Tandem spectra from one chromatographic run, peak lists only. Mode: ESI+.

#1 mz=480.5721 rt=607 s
413.2643 (999), 414.2751 (268), 383.8983 (247), 419.2968 (242), 413.9841 (205), 437.4877 (200), 325.8835 (195), 407.2382 (195), 441.2944 (195), 441.3294 (195), 478.3085 (195), 265.9539 (189), 277.9074 (189), 414.8753 (189)

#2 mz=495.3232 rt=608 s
226.9524 (999), 362.9351 (359), 492.5487 (315), 158.9581 (304), 155.1477 (245), 493.5778 (198), 278.1298 (183), 456.3286 (183), 426.9183 (176), 202.0921 (172), 359.1549 (165), 454.3372 (161), 221.9934 (157), 411.1993 (157)

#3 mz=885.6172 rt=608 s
495.3005 (999), 413.2668 (383), 496.3023 (330), 494.5650 (111), 497.3037 (99), 430.9068 (81), 495.5678 (68), 492.5482 (63), 414.2634 (59), 815.5193 (57), 372.8670 (55), 455.3302 (53), 226.9557 (50), 495.4407 (50)

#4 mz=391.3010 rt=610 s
149.0219 (999), 389.1089 (215), 389.2450 (215), 150.0271 (168), 167.0329 (168), 305.2598 (165), 121.0261 (163), 227.2060 (138), 186.8899 (125), 389.1793 (125), 135.0812 (115), 184.8822 (115), 308.9527 (108), 270.2481 (105)

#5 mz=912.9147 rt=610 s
522.5942 (999), 523.5984 (509), 226.9548 (214), 294.9462 (127), 413.2716 (108), 471.9279 (102), 522.5039 (102), 745.0676 (100), 498.9056 (98), 499.3279 (93), 524.6052 (93), 584.7271 (93), 140.9722 (91), 522.8724 (91)

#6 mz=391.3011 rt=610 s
149.0225 (999), 279.1559 (859), 389.1730 (552), 150.0255 (427), 109.1047 (321), 167.0350 (271), 159.1211 (256), 281.1711 (256), 305.2549 (241), 389.2482 (226), 268.0543 (221), 265.9603 (216), 151.0676 (211), 131.0504 (206)

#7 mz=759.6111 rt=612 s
391.2810 (999), 226.9535 (165), 392.2869 (165), 756.5225 (84), 755.5319 (81), 343.0337 (76), 353.1428 (69), 179.0710 (68), 351.9398 (61), 420.8932 (58), 755.4494 (58), 230.9348 (56), 430.9200 (56), 690.5911 (53)

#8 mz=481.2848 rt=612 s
441.3033 (999), 298.9034 (605), 461.0422 (528), 479.3800 (480), 411.2236 (461), 419.2441 (461), 345.9404 (452), 210.1136 (432), 271.3159 (413), 256.3060 (403), 442.3025 (394), 463.8322 (394), 267.2863 (384), 478.1565 (384)

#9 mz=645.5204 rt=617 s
226.9538 (999), 642.4090 (391), 362.9284 (331), 608.3818 (320), 612.9205 (310), 214.1160 (255), 226.9156 (255), 511.9469 (255), 604.0898 (255), 305.1596 (250), 350.9888 (250), 265.9576 (244), 235.1361 (239), 301.1441 (239)

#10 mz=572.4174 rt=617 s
569.3150 (999), 570.3213 (950), 254.1432 (388), 400.2428 (377), 348.1494 (349), 460.2652 (344), 461.2607 (338), 123.0973 (289), 160.1120 (284), 304.2601 (278), 232.1281 (273), 438.8798 (267), 505.2188 (267), 107.9725 (257)

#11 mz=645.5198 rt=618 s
642.4427 (999), 226.9470 (869), 158.9667 (778), 492.3017 (765), 486.2803 (700), 579.1696 (700), 391.2324 (674), 612.4824 (674), 307.9609 (648), 530.8806 (636), 349.1608 (610), 398.9332 (610), 516.8665 (610), 508.2977 (584)

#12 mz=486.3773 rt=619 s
216.9203 (999), 484.3203 (967), 381.3025 (919), 286.1079 (887), 158.9632 (790), 311.3186 (725), 484.7890 (709), 374.2556 (693), 427.2823 (693), 305.1539 (677), 337.1295 (661), 374.2287 (661), 319.1263 (645), 453.7862 (645)

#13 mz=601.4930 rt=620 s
226.9492 (999), 430.9165 (741), 599.3881 (500), 597.2853 (491), 532.8481 (408), 599.3241 (408), 329.2472 (400), 599.9095 (391), 473.3080 (374), 173.1504 (366), 417.7701 (366), 300.9882 (358), 215.0981 (350), 532.1180 (350)

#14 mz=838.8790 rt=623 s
226.9528 (999), 702.8604 (294), 771.4746 (179), 566.8840 (168), 634.8765 (158), 430.9133 (132), 690.9356 (104), 770.8453 (101), 834.6001 (101), 398.0902 (99), 333.9579 (97), 683.4033 (97), 498.8963 (95), 768.5461 (95)

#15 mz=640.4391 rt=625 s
226.9510 (999), 263.1189 (753), 508.3777 (753), 265.9713 (738), 158.9606 (710), 157.1044 (666), 185.8957 (666), 298.1607 (666), 128.9553 (652), 555.3687 (652), 148.0841 (637), 108.9463 (608), 171.0673 (579), 237.9668 (579)

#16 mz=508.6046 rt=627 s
467.3489 (999), 243.1235 (725), 184.8849 (654), 340.1939 (566), 506.2302 (539), 311.0688 (513), 471.1068 (495), 506.3332 (486), 464.5218 (469), 235.9112 (442), 177.1241 (424), 379.2025 (415), 486.8232 (398), 201.1227 (389)

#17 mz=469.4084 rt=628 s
467.3424 (999), 467.5375 (583), 172.1165 (532), 427.2848 (532), 466.5407 (403), 466.3162 (320), 128.1485 (307), 150.0811 (307), 467.2523 (307), 129.9887 (288), 428.2811 (288), 168.9784 (282), 265.9620 (282), 448.3842 (275)

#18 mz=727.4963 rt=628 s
685.4389 (999), 158.9641 (927), 221.0602 (826), 379.9120 (753), 725.0040 (724), 349.9337 (710), 382.8771 (710), 524.8397 (681), 298.3150 (666), 285.0784 (652), 590.0125 (652), 252.8751 (637), 271.0829 (637), 301.1606 (637)

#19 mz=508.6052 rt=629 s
467.3470 (999), 471.1072 (758), 469.3444 (574), 421.2193 (459), 239.9657 (356), 228.1966 (304), 308.8878 (281), 127.0316 (264), 232.1241 (258), 256.3039 (253), 451.3592 (253), 226.9472 (247), 170.0326 (241), 288.1639 (241)

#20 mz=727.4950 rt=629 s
158.9689 (999), 226.9539 (896), 725.5873 (826), 320.8683 (666), 725.4654 (666), 226.1391 (654), 236.9911 (574), 430.9189 (551), 583.8652 (528), 252.8752 (517), 372.2055 (517), 165.0897 (505), 685.4406 (493), 266.8694 (482)

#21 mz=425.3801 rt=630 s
362.2190 (999), 211.1469 (776), 337.1248 (776), 288.9245 (761), 229.2409 (701), 423.2301 (671), 226.9448 (641), 171.0617 (611), 385.2399 (582), 409.3483 (582), 378.3811 (567), 355.9408 (552)

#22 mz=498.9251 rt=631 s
226.9514 (999), 362.9271 (300), 388.8427 (112), 158.9684 (95), 495.8447 (95), 441.3128 (90), 331.1378 (88), 237.1481 (85), 428.2861 (85), 453.3907 (83), 209.8910 (81), 90.9804 (78), 195.1036 (76), 496.3125 (76)

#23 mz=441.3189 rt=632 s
438.2415 (999), 439.2768 (832), 226.9508 (821), 284.0847 (721), 331.1815 (621), 315.1694 (610), 258.0337 (566), 315.1108 (566), 371.1378 (521), 195.0982 (477), 205.1271 (477), 273.0587 (455), 301.1744 (455), 217.1104 (444)

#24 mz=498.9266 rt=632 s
226.9524 (999), 362.9262 (364), 158.9630 (249), 430.9083 (162), 265.9731 (156), 285.1993 (123), 210.2055 (115), 497.1981 (103), 250.8823 (99), 294.9463 (97), 316.9432 (95), 271.1319 (93), 463.7714 (92), 463.2702 (90)

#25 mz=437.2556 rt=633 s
320.8605 (999), 434.2897 (760), 403.7004 (438), 153.0530 (421), 217.1109 (388), 265.9591 (388), 435.2397 (388), 174.1024 (380), 435.3029 (380), 147.1123 (372), 145.0991 (363), 252.8756 (363), 434.1304 (363), 371.1667 (338)

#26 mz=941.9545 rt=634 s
522.5968 (999), 523.6019 (498), 226.9513 (212), 362.9249 (162), 524.6098 (150), 265.9649 (136), 364.9367 (95), 247.9758 (89), 401.9366 (89), 521.5589 (84), 266.9579 (82), 400.8309 (81), 452.8244 (81), 741.5151 (79)

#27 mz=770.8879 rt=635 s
226.9531 (999), 498.9000 (325), 430.9125 (273), 362.9249 (210), 158.9653 (168), 566.8936 (158), 265.9624 (127), 381.3416 (111), 229.0881 (94), 702.8574 (94), 768.6002 (93), 766.5441 (90), 229.1453 (83), 227.9510 (81)

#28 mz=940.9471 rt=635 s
522.5975 (999), 226.9532 (472), 523.6017 (405), 362.9263 (190), 524.6035 (97), 265.9664 (91), 355.9571 (89), 702.8561 (80), 218.9298 (76), 260.9289 (76), 490.8677 (73), 906.5453 (72), 441.2980 (71), 307.2768 (69)

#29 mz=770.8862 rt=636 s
226.9540 (999), 634.8745 (515), 498.9035 (290), 362.9251 (142), 766.5529 (137), 702.8511 (129), 430.9181 (126), 767.5435 (126), 325.1151 (118), 566.8802 (109), 309.2082 (102), 437.1824 (100), 465.2213 (100), 543.8271 (100)

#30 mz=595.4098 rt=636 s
593.4022 (999), 243.9435 (726), 173.0785 (699), 525.2867 (472), 592.3941 (472), 456.8257 (463), 529.3033 (463), 226.9609 (445), 562.3609 (436), 563.3376 (427), 593.8586 (427), 171.0672 (409), 327.9522 (409), 405.1886 (409)

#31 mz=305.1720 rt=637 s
303.1401 (999), 228.2000 (601), 303.2086 (518), 238.9161 (435), 212.2386 (416), 247.1615 (361), 303.0912 (305)

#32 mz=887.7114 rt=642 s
441.2986 (999), 469.3688 (521), 442.3008 (488), 470.3719 (242), 443.3022 (217), 471.3432 (199), 226.9539 (197), 471.3722 (152), 158.9599 (131), 362.9276 (131), 345.9148 (129), 320.8814 (119), 227.9528 (103), 750.8868 (103)

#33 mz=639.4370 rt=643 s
283.2640 (999), 569.3148 (898), 284.2679 (775), 158.9620 (640), 98.8600 (618), 375.1915 (606), 243.9405 (584), 382.8776 (584), 364.9251 (572), 219.1799 (561), 218.9266 (539), 311.2939 (505), 362.9291 (494), 561.3402 (494)

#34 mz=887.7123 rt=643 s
441.2972 (999), 442.3017 (410), 469.3649 (263), 443.3016 (144), 306.8998 (89), 197.9747 (87), 470.3714 (86), 226.9512 (83), 688.8924 (76), 167.0107 (69), 403.8802 (69), 309.9927 (68), 521.9495 (65), 375.1761 (63)

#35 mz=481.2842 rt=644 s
441.2997 (999), 442.3024 (298), 243.9436 (52), 165.1003 (51), 315.1562 (47), 343.2180 (45), 193.0527 (44), 367.1638 (44), 372.1565 (43), 412.2491 (43), 79.0046 (42), 252.8691 (42), 479.2190 (42), 219.1710 (41)

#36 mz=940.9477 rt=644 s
522.5971 (999), 523.5991 (437), 226.9524 (185), 524.6046 (128), 362.9297 (72), 158.9704 (70), 634.8858 (65), 498.8979 (57), 307.0776 (52), 566.8807 (50), 661.4039 (49), 471.2456 (45), 211.1995 (43), 294.9404 (43)

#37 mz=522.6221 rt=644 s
270.3160 (999), 520.4001 (945), 441.3008 (777), 268.2998 (415), 485.2791 (346), 475.1191 (287), 276.8500 (282), 520.5782 (267), 433.2109 (262), 520.3091 (262), 458.2557 (257), 436.0859 (252), 441.3625 (247), 329.7419 (238)

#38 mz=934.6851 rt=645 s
226.9519 (999), 522.5957 (805), 415.1743 (446), 584.3688 (304), 362.9328 (277), 527.3065 (245), 270.9748 (242), 520.5815 (218), 472.2319 (204), 693.3574 (197), 620.2766 (190), 874.2371 (187), 149.1003 (183), 242.9250 (176)

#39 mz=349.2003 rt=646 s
347.1440 (999), 165.0900 (423), 216.1617 (369), 243.8813 (346), 165.8425 (307), 181.0976 (307), 347.1747 (307), 160.1343 (300), 197.2025 (292), 347.2199 (292), 219.9876 (284), 347.2574 (276), 140.1159 (269)

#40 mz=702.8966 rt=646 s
430.9140 (999), 226.9531 (544), 158.9676 (271), 498.8985 (177), 566.8953 (157), 699.4332 (153), 639.3972 (146), 701.3944 (129), 499.9240 (122), 265.9613 (120), 431.9159 (120), 569.3120 (111), 362.9356 (109), 308.7779 (98)

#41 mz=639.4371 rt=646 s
311.2998 (999), 283.2659 (732), 569.3105 (666), 367.2626 (552), 608.8078 (533), 228.1308 (504), 131.0823 (485), 158.9613 (476), 301.1711 (457), 227.9535 (447), 401.9347 (447), 469.9373 (438), 243.9497 (428), 540.8567 (418)

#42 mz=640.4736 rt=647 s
638.3983 (999), 283.2622 (787), 430.9209 (765), 436.9514 (627), 362.9134 (585), 529.8214 (563), 573.4176 (563), 371.1636 (553), 507.8083 (553), 632.4189 (553), 401.2692 (542), 539.9553 (542), 606.9246 (532), 222.1210 (521)

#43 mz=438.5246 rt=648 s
214.2554 (999), 435.2031 (676), 336.2782 (615), 402.2618 (535), 177.0474 (505), 321.2801 (474), 415.3494 (474), 158.9633 (464), 288.1542 (464), 301.1720 (454), 359.8413 (454), 226.9661 (444), 356.0164 (444), 273.0884 (434)

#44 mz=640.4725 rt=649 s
283.2650 (999), 166.8614 (719), 128.9630 (682), 231.1977 (646), 216.9252 (633), 570.3427 (633), 272.1980 (621), 437.0505 (597), 573.3405 (597), 605.8936 (585), 355.2733 (573), 569.3391 (573), 222.9638 (561), 277.9637 (549)

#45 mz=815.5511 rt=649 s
678.6135 (999), 150.1268 (810), 226.9486 (773), 813.5785 (565), 120.9866 (528), 699.4770 (509), 685.9179 (500), 200.9533 (490), 442.2973 (481), 283.1398 (471), 244.1610 (462), 504.2936 (462), 680.3269 (462), 751.4851 (452)

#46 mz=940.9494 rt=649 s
522.5978 (999), 523.6002 (326), 226.9500 (220), 441.2986 (97), 265.9633 (95), 524.6000 (88), 702.8670 (67), 406.9770 (59), 243.9434 (56), 362.9286 (55), 208.1909 (53), 285.1356 (53), 498.9160 (52), 523.7008 (51)

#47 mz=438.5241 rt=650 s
371.1569 (999), 221.2290 (934), 371.8300 (868), 435.2387 (836), 132.0775 (819), 214.2612 (754), 226.9542 (721), 300.9709 (721), 365.2253 (721), 158.9680 (705), 265.1043 (705), 373.2588 (705), 186.2267 (688), 372.0871 (688)

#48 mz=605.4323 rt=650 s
602.4585 (999), 603.3940 (961), 129.9865 (949), 493.2729 (949), 603.4667 (862), 196.1281 (687), 200.9817 (687), 603.7073 (662), 148.8502 (637), 518.3911 (637), 367.1978 (624), 433.2815 (624), 562.4058 (624), 115.0722 (612)

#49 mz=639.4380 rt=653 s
226.9509 (999), 283.2644 (563), 637.3863 (352), 243.1702 (336), 569.3154 (336), 637.3369 (264), 207.9643 (256), 353.2248 (256), 340.3593 (228), 129.9843 (220), 272.7007 (216), 311.2867 (208), 503.3603 (204), 555.2652 (204)

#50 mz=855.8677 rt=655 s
441.2992 (999), 438.5012 (249), 442.3009 (244), 226.9516 (176), 439.5071 (101), 158.9637 (76), 634.8747 (66), 316.1579 (62), 430.9161 (54), 243.9376 (53), 441.4260 (50), 455.3127 (49), 200.9651 (43), 253.8829 (43)

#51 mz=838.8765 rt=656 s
226.9519 (999), 430.9189 (444), 566.8848 (247), 362.9335 (206), 498.9003 (150), 294.9355 (133), 227.9541 (125), 158.9585 (118), 771.4854 (118), 634.8712 (104), 770.8408 (104), 702.8654 (100), 772.4803 (100), 413.2721 (94)

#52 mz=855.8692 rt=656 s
441.2997 (999), 438.5005 (707), 439.5080 (407), 226.9525 (228), 442.2992 (142), 381.3024 (131), 455.3150 (118), 362.9310 (117), 427.2845 (108), 430.9131 (97), 420.2797 (93), 162.0869 (89), 365.3398 (89), 265.9673 (87)

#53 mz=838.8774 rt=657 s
226.9513 (999), 430.9134 (307), 566.8925 (272), 702.8566 (237), 158.9649 (220), 294.9379 (206), 362.9252 (156), 835.9114 (120), 421.2589 (118), 770.8207 (116), 771.4959 (116), 444.8730 (110), 228.9551 (106), 295.9369 (106)

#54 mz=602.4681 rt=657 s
226.9482 (999), 225.0739 (957), 173.0790 (825), 600.4224 (791), 598.9059 (666), 158.9648 (582), 362.9256 (534), 491.3122 (500), 580.7067 (500), 498.9077 (451), 493.2720 (444), 198.0845 (381), 599.9047 (381), 151.0726 (374)

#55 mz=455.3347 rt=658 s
385.1749 (999), 184.8889 (987), 329.1735 (769), 453.2123 (700), 452.8093 (677), 327.0993 (643), 453.3025 (620), 258.2741 (597), 170.0565 (562), 243.0869 (562), 356.2161 (517), 165.0110 (505), 419.7620 (505), 316.1651 (494)

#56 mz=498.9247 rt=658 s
455.3129 (999), 226.9522 (801), 456.3170 (441), 158.9656 (377), 362.9279 (273), 497.3308 (196), 294.9383 (152), 497.2351 (139), 497.2791 (139), 496.3493 (88), 458.3163 (86), 433.1787 (84), 177.1139 (82), 437.2969 (82)

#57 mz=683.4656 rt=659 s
226.9523 (999), 420.8839 (868), 664.6157 (856), 613.3508 (761), 628.4472 (678), 407.9579 (666), 310.9277 (654), 155.0735 (631), 649.4060 (631), 444.3954 (559), 679.5966 (547), 172.0344 (535), 253.1796 (535), 362.9265 (523)

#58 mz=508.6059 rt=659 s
226.9489 (999), 441.2978 (737), 256.3085 (547), 306.8945 (510), 442.3132 (416), 362.2202 (401), 381.1955 (386), 453.7856 (386), 187.1515 (379), 304.9719 (350), 349.3317 (350), 305.1978 (343), 505.3856 (343), 329.1791 (336)

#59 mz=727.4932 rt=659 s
226.9499 (999), 437.2137 (421), 685.4329 (390), 158.9651 (376), 346.8740 (376), 640.9248 (368), 687.4290 (368), 133.0837 (345), 661.4184 (345), 678.4300 (345), 232.9776 (330), 520.2739 (330), 150.1278 (323), 268.9795 (323)

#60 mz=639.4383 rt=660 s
283.2645 (999), 569.3224 (906), 255.2390 (620), 637.3924 (527), 620.6654 (464), 158.9635 (426), 391.2092 (426), 507.1280 (418), 553.2919 (418), 591.3060 (410), 614.9034 (410), 618.5850 (410), 435.2277 (403), 623.5192 (403)

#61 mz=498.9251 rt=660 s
455.3105 (999), 226.9519 (971), 456.3215 (395), 158.9613 (157), 457.3274 (153), 455.1339 (141), 430.9189 (125), 495.5659 (125), 362.9257 (123), 496.3363 (123), 441.3224 (115), 497.3316 (111), 175.0141 (103), 496.5366 (103)

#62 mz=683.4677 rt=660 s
613.3432 (999), 447.9056 (814), 237.2006 (608), 681.6898 (597), 642.3825 (587), 681.6223 (554), 230.9232 (543), 679.5992 (543), 311.9269 (532), 129.9937 (521), 226.9514 (521), 243.9411 (500), 346.7892 (489), 159.9712 (478)

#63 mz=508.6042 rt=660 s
441.2986 (999), 505.4316 (448), 226.9529 (441), 243.9443 (435), 471.1089 (402), 443.2139 (370), 506.5565 (363), 445.2632 (350), 144.0753 (337), 442.2969 (337), 306.8866 (311), 499.8500 (311), 233.9871 (305), 372.1792 (305)

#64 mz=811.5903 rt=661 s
301.0909 (999), 461.3601 (834), 226.9546 (653), 678.5999 (624), 809.5333 (604), 679.6052 (463), 569.3267 (434), 315.1048 (424), 199.0584 (409), 159.9685 (385), 200.9511 (385), 507.3604 (370), 385.1870 (366), 415.1582 (351)

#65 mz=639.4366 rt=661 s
569.3152 (999), 283.2612 (693), 637.3834 (678), 226.9525 (591), 637.4233 (554), 591.3295 (474), 629.4505 (445), 436.9424 (437), 470.3740 (437), 122.0992 (394), 289.1894 (379), 231.0833 (364), 431.9215 (364), 309.2858 (357)

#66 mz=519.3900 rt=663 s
270.3141 (999), 517.3668 (980), 441.2956 (395), 455.3141 (385), 320.1935 (266), 480.7664 (257), 485.7927 (247), 417.2296 (228), 479.3363 (228), 311.9297 (214), 500.2987 (214), 503.3016 (214), 158.9606 (209), 407.2366 (209)

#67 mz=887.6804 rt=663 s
455.3131 (999), 456.3161 (444), 226.9533 (98), 343.2254 (83), 441.2986 (59), 775.5480 (55), 455.2694 (52), 816.5087 (52), 566.8917 (51), 216.9261 (48), 168.0641 (47), 755.3421 (46), 885.7463 (45), 735.5770 (43)

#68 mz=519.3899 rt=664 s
455.3146 (999), 517.3774 (704), 270.3186 (446), 295.1161 (356), 517.2879 (278), 456.3232 (274), 271.3321 (262), 428.1153 (254), 485.2793 (246), 226.9636 (233), 517.2015 (229), 517.7842 (229), 412.0348 (213), 294.9360 (205)

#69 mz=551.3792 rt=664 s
481.2628 (999), 122.0975 (896), 298.3507 (701), 412.2488 (546), 328.9259 (536), 156.0784 (525), 84.0402 (474), 199.0905 (464), 467.2408 (443), 188.0942 (412), 226.9539 (412), 286.1783 (412), 419.9734 (412), 461.2597 (412)

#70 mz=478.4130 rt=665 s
441.2967 (999), 475.0890 (820), 266.0977 (782), 433.3312 (631), 150.0324 (575), 413.3688 (547), 226.9579 (500), 475.7824 (500), 414.2350 (481), 184.8877 (462), 177.1136 (452), 439.1665 (452), 444.3023 (452), 338.1102 (443)

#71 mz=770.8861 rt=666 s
226.9532 (999), 634.8743 (282), 362.9274 (273), 158.9659 (190), 430.9063 (190), 498.9000 (181), 767.5219 (133), 441.2882 (131), 438.4961 (122), 702.8573 (122), 294.9385 (120), 565.3364 (110), 226.8107 (106), 415.2893 (99)

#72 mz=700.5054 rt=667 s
430.9149 (999), 226.9525 (804), 158.9615 (246), 362.9314 (223), 566.8899 (219), 640.4561 (190), 528.3295 (181), 498.8965 (179), 641.4458 (163), 641.1669 (159), 698.4769 (159), 634.8724 (154), 320.1495 (147), 294.9387 (141)

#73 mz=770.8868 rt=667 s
226.9523 (999), 158.9680 (707), 634.8743 (423), 430.9174 (409), 498.9025 (296), 566.8879 (265), 700.4738 (151), 584.1896 (129), 228.9543 (120), 768.4870 (120), 321.1525 (115), 362.9196 (115), 216.9293 (112), 372.2914 (108)

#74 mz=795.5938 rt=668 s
727.4636 (999), 226.9588 (781), 793.5521 (603), 539.3099 (459), 214.1394 (350), 500.9133 (322), 131.1601 (304), 497.3089 (299), 158.9689 (287), 728.8151 (287), 291.2404 (276), 294.9400 (276), 252.8790 (264), 504.6166 (258)

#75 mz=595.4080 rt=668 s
525.2903 (999), 226.9527 (589), 313.2721 (511), 362.9298 (410), 221.1348 (392), 388.8595 (363), 525.4153 (351), 558.8588 (309), 399.1916 (297), 326.2003 (285), 310.3366 (280), 254.2833 (274), 372.1647 (274), 488.3009 (274)

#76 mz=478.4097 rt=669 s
441.3009 (999), 98.9856 (799), 173.0408 (679), 325.9021 (431), 475.3159 (431), 184.8908 (424), 149.0255 (368), 248.2080 (352), 433.1996 (352), 434.3267 (352), 446.2726 (352), 475.7929 (352), 232.9777 (344), 459.2845 (336)

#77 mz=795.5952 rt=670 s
497.3057 (999), 226.9514 (802), 727.4570 (789), 793.5505 (681), 539.3228 (636), 298.9176 (490), 728.4485 (452), 362.9230 (445), 540.3253 (401), 109.0359 (350), 158.9707 (344), 266.1915 (331), 282.9464 (325), 359.2386 (312)

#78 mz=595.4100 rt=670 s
226.9514 (999), 525.2932 (714), 506.5757 (654), 362.9256 (563), 173.0812 (503), 313.2786 (478), 592.3995 (478), 281.1551 (363), 526.2822 (363), 456.8505 (357), 158.9636 (345), 243.0963 (321), 547.2679 (309), 129.9936 (297)

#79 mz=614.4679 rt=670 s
502.3123 (999), 611.4152 (780), 612.4200 (727), 311.9302 (622), 226.9517 (605), 390.1908 (596), 376.9016 (482), 584.3870 (473), 503.3194 (464), 612.4709 (447), 183.0635 (412), 217.1317 (394), 281.0450 (394), 533.5203 (394)

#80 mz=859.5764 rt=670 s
226.9525 (999), 441.2970 (757), 719.8486 (467), 438.5026 (463), 795.5552 (459), 439.5118 (282), 583.8895 (266), 796.5783 (246), 438.2298 (226), 547.9617 (226), 294.9435 (209), 442.2998 (205), 313.2108 (201), 489.3173 (201)

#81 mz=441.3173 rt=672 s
438.5033 (999), 439.5079 (876), 350.1585 (80), 439.3364 (75), 129.9878 (68), 438.2384 (62), 319.0062 (61), 373.2679 (60), 371.1794 (58), 306.9112 (57), 131.9934 (56), 438.2845 (55), 251.0915 (51), 332.9634 (50)

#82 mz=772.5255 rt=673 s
226.9510 (999), 430.9146 (649), 498.9024 (501), 362.9294 (412), 566.8942 (323), 158.9659 (295), 402.8383 (143), 396.9133 (141), 164.1433 (133), 270.9890 (130), 770.5226 (128), 221.1114 (125), 381.2878 (125), 107.0112 (123)

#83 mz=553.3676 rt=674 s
497.2792 (999), 498.2835 (453), 551.3549 (343), 441.2223 (163), 551.6379 (142), 499.2854 (122), 550.6285 (101), 497.5304 (60), 226.9482 (57), 482.2665 (54), 282.3161 (45), 425.2313 (44), 514.9507 (41), 122.0977 (41)

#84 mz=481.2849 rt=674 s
441.2977 (999), 442.2968 (338), 275.1783 (300), 442.3027 (290), 269.1184 (271), 210.1198 (252), 216.1419 (252), 119.0512 (248), 299.0762 (248), 266.1106 (209), 142.9548 (205), 479.1981 (205), 276.2157 (200), 448.2679 (181)

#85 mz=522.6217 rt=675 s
270.3161 (999), 519.5573 (628), 455.3119 (621), 320.8650 (524), 519.3690 (378), 520.3740 (378), 485.7880 (365), 388.8458 (359), 133.0906 (347), 520.3243 (317), 389.8482 (292), 307.1095 (280), 455.9893 (280), 503.3118 (280)

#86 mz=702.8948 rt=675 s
226.9519 (999), 430.9146 (868), 158.9647 (490), 362.9294 (318), 566.8775 (299), 498.9062 (191), 669.9723 (183), 634.8734 (139), 431.9243 (137), 294.9402 (131), 243.9440 (123), 287.1324 (110), 699.4865 (110), 228.9707 (108)

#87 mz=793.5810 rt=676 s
226.9506 (999), 789.5556 (888), 497.3104 (845), 592.8051 (598), 537.3030 (572), 538.2926 (555), 295.1862 (478), 427.2891 (470), 561.1055 (453), 702.9197 (453), 695.3379 (444), 325.1554 (435), 352.8928 (435), 535.7932 (418)

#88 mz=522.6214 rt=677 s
270.3170 (999), 320.8620 (634), 464.5183 (442), 456.3095 (431), 520.5734 (407), 455.3134 (389), 184.8991 (359), 166.0888 (329), 238.1542 (317), 294.0860 (317), 485.7928 (317), 126.0623 (305), 320.9775 (305), 269.2978 (293)

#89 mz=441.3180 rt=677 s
438.5022 (999), 439.5046 (959), 439.2373 (165), 438.2339 (146), 284.3134 (99), 439.7661 (95), 217.1068 (93), 302.1081 (82), 285.3007 (79), 439.3451 (76), 315.1680 (75), 155.0659 (69), 371.1628 (69), 381.6833 (66)

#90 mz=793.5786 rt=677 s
226.9501 (999), 537.2991 (775), 727.4610 (682), 497.3171 (570), 525.2921 (560), 270.9850 (532), 279.0844 (532), 319.1334 (532), 416.2549 (532), 789.5359 (523), 284.8169 (504), 592.8160 (495), 291.2299 (486), 524.3256 (476)

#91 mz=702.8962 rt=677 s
226.9522 (999), 158.9625 (384), 430.9134 (384), 362.9286 (252), 701.3908 (187), 271.0768 (166), 498.9020 (156), 294.9406 (146), 469.9178 (142), 227.9568 (136), 669.9937 (118), 434.9239 (112), 163.1070 (106), 295.2371 (100)

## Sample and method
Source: Cyanobacteria
Acquired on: maXis
Preparation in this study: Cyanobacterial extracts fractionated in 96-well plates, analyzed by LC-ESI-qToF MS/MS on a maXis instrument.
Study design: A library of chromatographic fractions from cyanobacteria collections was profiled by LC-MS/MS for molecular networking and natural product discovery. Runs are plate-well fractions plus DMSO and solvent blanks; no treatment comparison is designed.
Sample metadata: method: LC-ESI-qToF MS/MS, maXis
Title: Cyanobacteria
